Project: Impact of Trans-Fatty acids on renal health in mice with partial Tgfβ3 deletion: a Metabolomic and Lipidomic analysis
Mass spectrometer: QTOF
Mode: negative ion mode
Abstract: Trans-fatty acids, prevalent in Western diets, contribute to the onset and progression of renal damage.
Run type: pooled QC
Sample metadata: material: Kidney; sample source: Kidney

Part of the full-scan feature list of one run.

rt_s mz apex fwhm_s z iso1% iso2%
61 194.924 9.1e2 27 - - -
62 459.204 2.4e3 6 1 27 -
62 343.250 2.3e3 9 - - -
62 431.265 1.6e3 10 1 32 -
62 257.008 1.0e3 28 - - -
63 236.105 1.4e3 5 - - -
63 503.167 1.3e3 6 - - -
63 221.155 1.2e3 6 - - -
63 548.091 1.0e3 9 - - -
63 551.086 9.8e2 33 - - -
64 403.049 1.9e3 30 1 37 -
64 331.028 1.3e3 125 - - -
64 532.268 1.2e3 20 - - -
64 217.861 1.1e3 38 - - -
64 195.140 1.1e3 5 - - -
64 102.933 1.1e3 14 - - -
64 94.918 9.0e2 26 - - -
65 347.093 3.6e3 16 - - -
65 206.988 2.7e3 6 - - -
65 252.998 2.3e3 15 - - -
65 460.002 1.5e3 49 - - -
65 279.137 1.2e3 5 - - -
65 241.058 1.0e3 7 - - -
66 365.164 2.6e3 6 - - -
66 154.992 1.4e3 22 - - -
66 329.958 1.0e3 29 - - -
66 503.067 1.0e3 16 - - -
67 229.011 2.3e3 42 - - -
67 322.045 1.3e3 31 - - -
68 211.001 2.6e3 32 - - -
68 152.898 1.2e3 9 - - -
69 352.858 1.5e3 26 - - -
69 544.968 1.1e3 38 - - -
70 407.281 1.2e3 4 - - -
70 411.104 1.2e3 11 - - -
70 371.209 9.8e2 4 - - -
71 309.207 3.1e3 7 1 26 -
72 254.981 1.5e3 5 - - -
72 516.274 1.2e3 14 - - -
73 387.287 1.6e3 5 - - -
73 313.238 1.1e3 27 - - -
73 393.114 9.5e2 17 - - -
74 540.273 1.2e3 16 1 40 -
78 300.049 3.0e3 41 - - -
79 346.056 1.7e3 55 - - -
79 102.933 9.8e2 18 - - -
80 315.254 2.6e3 6 - - -
80 335.223 1.7e3 16 - - -
80 359.223 1.2e3 11 - - -
80 233.155 1.1e3 4 - - -
80 165.913 1.1e3 49 - - -
81 243.028 1.9e3 41 - - -
82 128.975 1.2e3 33 - - -
82 236.952 1.1e3 42 - - -
83 269.212 2.1e3 7 - - -
83 385.224 1.7e3 5 1 24 -
84 152.901 1.6e3 159 - - -
84 307.159 1.3e3 5 - - -
86 333.136 2.8e3 5 - - -
86 1186.149 2.0e3 5 1 32 -
86 259.023 1.7e3 77 - - -
86 350.126 1.6e3 5 - - -
86 95.953 9.1e2 17 - - -
87 983.992 1.8e3 499 - - -
88 297.244 1.0e3 13 - - -
89 163.897 1.1e3 64 - - -
91 206.989 2.3e3 16 - - -
91 644.959 1.9e3 170 - - -
92 303.234 1.1e3 5 - - -
93 235.925 1.2e3 7 - - -
95 293.212 3.0e3 8 1 24 -
95 166.920 1.6e3 65 - - -
96 333.145 2.0e3 12 1 22 -
96 917.522 1.0e3 6 1 64 -
96 411.089 9.0e2 13 - - -
96 395.116 8.9e2 12 - - -
97 323.169 2.0e3 20 1 29 -
97 271.228 1.4e3 9 - - -
97 377.162 1.3e3 7 - - -
97 292.985 9.8e2 13 - - -
98 321.183 3.4e3 6 1 21 -
98 151.896 2.1e3 130 - - -
98 664.065 2.0e3 12 1 35 -
98 394.152 1.0e3 6 - - -
98 442.106 9.0e2 13 - - -
99 492.355 1.8e3 6 - - -
99 352.857 1.2e3 87 - - -
100 279.164 3.4e3 8 1 16 -
100 221.155 1.6e3 6 - - -
100 61.989 1.2e3 39 - - -
101 255.233 3.0e3 6 1 24 -
101 250.145 2.4e3 5 - - -
101 485.139 2.1e3 16 1 43 -
102 343.228 1.3e3 17 - - -
103 277.184 2.1e3 7 1 23 -
103 421.188 9.1e2 6 - - -
104 172.961 9.5e2 12 - - -
105 154.991 1.4e3 8 - - -
105 329.957 9.7e2 157 - - -
106 319.228 3.0e3 12 1 26 -
